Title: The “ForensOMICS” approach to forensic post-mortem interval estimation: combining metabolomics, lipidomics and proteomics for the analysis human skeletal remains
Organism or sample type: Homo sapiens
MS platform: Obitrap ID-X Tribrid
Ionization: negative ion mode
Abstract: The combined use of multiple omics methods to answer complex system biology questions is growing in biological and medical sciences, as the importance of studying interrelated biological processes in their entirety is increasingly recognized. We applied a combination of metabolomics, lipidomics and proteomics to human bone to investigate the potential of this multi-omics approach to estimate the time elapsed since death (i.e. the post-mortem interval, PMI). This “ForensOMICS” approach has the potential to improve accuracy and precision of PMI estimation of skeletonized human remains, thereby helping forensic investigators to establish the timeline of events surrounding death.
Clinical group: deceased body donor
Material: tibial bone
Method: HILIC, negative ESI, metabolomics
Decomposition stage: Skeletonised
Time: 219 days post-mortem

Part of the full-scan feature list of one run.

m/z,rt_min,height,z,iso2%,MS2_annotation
559.344,1.52,4.0e5,1,12,
412.121,1.52,3.4e5,1,-,
446.261,1.52,2.9e5,-,-,
517.298,1.52,2.0e5,-,-,
539.136,1.60,3.0e5,1,24,
494.104,1.61,1.8e5,1,-,
404.102,1.62,1.9e5,-,-,
445.258,1.63,1.1e6,-,-,
377.084,1.63,6.3e5,1,30,
549.165,1.63,5.9e5,1,-,
489.284,1.63,1.7e5,1,-,
455.100,1.64,3.6e5,1,-,
695.242,1.64,3.1e5,1,-,
362.968,1.65,3.2e6,1,-,
387.112,1.65,8.8e5,1,4,
394.974,1.65,7.2e5,1,-,
745.238,1.65,4.5e5,1,-,
598.015,1.65,3.6e5,1,8,
407.052,1.65,3.0e5,1,32,C19H16ClO8-
444.971,1.65,2.2e5,-,-,
548.018,1.65,2.2e5,1,-,
421.297,1.65,1.7e5,1,-,
412.964,1.66,5.9e6,1,1,
368.975,1.66,2.2e6,1,-,
579.138,1.66,2.7e5,1,-,
594.174,1.67,2.1e5,1,-,
403.093,1.67,1.7e5,-,-,
462.961,1.68,9.4e5,1,-,
418.971,1.68,2.4e5,-,-,
524.157,1.69,1.8e5,-,-,
551.176,1.70,4.0e5,1,-,
488.181,1.71,7.8e5,1,8,
401.078,1.71,4.6e5,1,33,C21H18ClO6-
512.958,1.71,2.7e5,-,-,
534.982,1.71,2.0e5,-,-,
476.977,1.71,2.0e5,-,-,
666.057,1.72,1.1e6,1,14,
612.185,1.74,3.8e5,-,-,
462.154,1.77,3.6e5,1,-,
522.211,1.78,3.9e5,1,-,
447.162,1.78,1.8e5,-,-,
412.119,1.80,2.4e5,-,-,
520.908,1.81,3.7e5,-,-,
421.278,1.81,3.3e5,1,-,
421.224,1.81,3.3e5,1,-,
513.017,1.81,2.8e5,1,-,
652.292,1.81,2.0e5,1,-,
446.159,1.82,6.7e5,-,-,
532.195,1.82,5.4e5,1,-,
447.141,1.83,1.8e5,-,-,
681.242,1.84,1.9e6,1,11,
384.933,1.84,5.3e5,1,-,
379.154,1.84,4.7e5,1,-,
588.895,1.84,3.2e5,1,-,
504.201,1.84,2.8e5,1,-,
536.882,1.84,2.4e5,-,-,
400.907,1.84,2.1e5,-,-,
656.882,1.84,1.7e5,-,-,
373.164,1.84,1.7e5,-,-,
452.921,1.85,4.6e5,1,-,
564.258,1.85,3.4e5,1,11,
372.180,1.85,2.1e5,1,-,
373.043,1.85,1.9e5,1,-,
468.895,1.86,2.5e5,-,-,
604.869,1.87,2.1e5,-,-,
402.091,1.88,1.9e5,-,-,
400.094,1.91,5.2e5,1,-,C21H19ClNO5-
373.091,1.91,3.4e5,1,-,
393.170,1.91,4.3e5,1,-,
447.062,1.92,1.9e5,1,-,
824.445,1.93,1.7e5,1,42,
849.492,1.94,1.1e6,1,6,
488.206,1.94,3.3e5,1,-,
740.432,1.94,3.0e5,1,-,
1007.646,1.94,2.4e5,1,24,
844.515,1.94,2.1e5,-,-,
371.064,1.95,1.8e5,1,15,
838.460,1.97,4.6e6,1,43,
848.489,1.97,2.3e6,-,-,
962.465,1.97,6.2e5,1,-,
800.503,1.97,4.6e5,-,-,
834.486,1.97,3.7e5,1,51,
810.531,1.97,3.6e5,-,-,
856.471,1.97,3.0e5,1,44,
489.276,1.98,6.4e6,1,6,
865.479,1.98,7.0e5,1,-,
754.448,2.00,7.6e5,1,13,
801.506,2.00,1.9e5,1,-,
771.438,2.00,1.8e5,1,-,
708.442,2.01,5.1e5,1,12,
868.424,2.01,3.0e5,1,24,
744.420,2.01,2.2e5,1,34,
407.185,2.01,2.0e5,1,-,
485.188,2.02,6.6e5,1,71,
916.528,2.02,2.5e5,1,46,
796.515,2.02,1.7e5,-,-,
804.476,2.03,1.9e5,-,-,
786.486,2.04,2.1e5,-,-,
894.499,2.06,6.1e5,1,66,
734.515,2.06,2.1e5,1,-,
615.009,2.06,1.9e5,1,-,
770.493,2.07,3.9e6,1,37,
780.521,2.07,2.8e6,1,24,C39H70N7O9-
473.281,2.07,1.1e6,1,5,C28H42O4P-
797.512,2.07,5.4e5,1,11,
475.268,2.07,2.6e5,1,-,
818.492,2.08,7.4e6,1,40,
828.521,2.08,5.1e6,1,15,
942.497,2.08,1.1e6,1,21,
845.510,2.08,1.1e6,1,15,
511.204,2.08,3.2e5,1,77,
367.117,2.10,2.2e5,1,-,
908.513,2.12,1.5e6,1,22,
862.523,2.12,4.3e5,1,13,C41H73N7NaO11-
784.508,2.13,9.1e6,1,41,C39H71ClN7O7-
794.536,2.13,8.5e6,1,13,C40H72N7O9-
811.527,2.13,1.5e6,1,13,
748.530,2.13,7.5e5,1,13,C39H70N7O7-
737.504,2.18,2.3e5,1,-,
373.043,2.18,1.7e5,-,-,
739.520,2.18,6.0e5,1,12,C39H71N4O9-
419.049,2.18,2.8e5,1,-,
853.495,2.18,2.0e5,1,-,
513.219,2.22,2.4e5,1,58,
729.490,2.22,2.3e5,1,-,
894.515,2.26,1.1e6,1,-,
753.535,2.26,3.5e5,1,12,
680.439,2.28,3.5e5,1,10,
460.305,2.29,2.0e5,1,-,
375.086,2.30,2.1e5,1,-,
477.360,2.35,6.0e5,1,4,
701.424,2.41,2.5e5,1,13,
447.062,2.42,1.6e5,1,30,
505.424,2.52,2.1e5,1,-,
416.372,2.56,1.8e6,1,4,
605.422,2.58,3.9e5,1,-,
503.182,2.58,3.0e5,1,34,
581.138,2.61,6.7e5,1,30,
425.362,2.61,1.9e5,1,-,
511.308,2.62,2.1e5,1,-,
463.341,2.63,4.6e5,1,6,C28H47O5-
697.391,2.63,2.5e5,1,9,PI 24:0; C33H63O13P [M-H]-
708.470,2.64,3.5e5,1,14,
642.429,2.66,1.7e5,-,-,
641.425,2.70,4.1e5,-,-,
495.313,2.72,7.9e5,1,-,C28H47O5S-
595.467,2.72,1.9e5,1,-,
505.391,2.73,6.4e5,1,5,
451.319,2.79,3.0e5,1,-,
475.341,2.80,5.9e5,1,-,C29H47O5-
667.463,2.80,3.8e5,1,11,
465.302,2.81,1.1e6,1,-,
449.310,2.84,1.7e6,1,-,
355.156,2.84,1.5e6,1,3,
367.242,2.84,6.8e5,1,39,
379.267,2.84,5.1e5,1,-,
394.261,2.84,4.5e5,1,11,
616.350,2.84,2.7e5,1,17,
419.318,2.84,2.6e5,1,-,
575.466,2.84,2.5e5,-,-,C36H63O5-
503.372,2.84,2.5e5,1,-,
787.624,2.84,2.1e5,1,20,
481.328,2.84,2.0e5,1,39,
591.388,2.84,1.8e5,1,-,
544.311,2.84,1.6e5,1,-,
491.357,2.85,3.3e6,1,-,
693.478,2.85,5.5e5,1,-,
658.397,2.85,4.0e5,1,21,
453.393,2.87,1.8e5,1,-,
381.172,2.88,7.8e5,1,-,
681.478,2.88,3.7e5,1,9,C36H65N4O8-
383.351,2.88,3.6e5,1,6,
453.335,2.88,2.8e5,1,-,
368.081,2.92,2.8e5,-,-,
509.328,2.93,8.4e5,1,5,
606.438,2.93,2.6e5,1,-,
605.403,2.93,2.1e5,1,-,
595.466,2.95,3.9e5,1,8,
487.341,2.95,2.9e5,1,-,C30H47O5-
655.156,2.98,1.9e6,1,42,
645.128,2.98,1.9e5,1,65,
577.481,2.99,2.7e5,1,10,C36H65O5-
505.424,3.01,6.9e5,1,-,
453.393,3.06,2.7e5,1,-,C28H53O4-
507.439,3.13,3.5e5,1,-,
437.267,3.14,2.7e5,1,-,
493.334,3.16,2.6e5,1,-,
681.478,3.18,9.6e5,1,10,C36H65N4O8-
671.449,3.18,5.5e5,1,36,
795.455,3.18,4.5e5,1,21,
459.346,3.18,3.0e5,1,6,C29H47O4-
590.443,3.18,2.6e5,1,9,C32H64NO6S-
473.325,3.18,2.4e5,1,-,C29H45O5-
997.554,3.21,2.2e5,1,54,
1007.582,3.22,1.1e6,1,23,
355.320,3.22,8.3e5,1,4,C22H43O3-
381.335,3.22,4.2e5,-,-,
451.341,3.22,2.0e5,-,-,
1023.587,3.22,1.9e5,1,79,
575.465,3.25,6.8e5,1,-,C36H63O5-
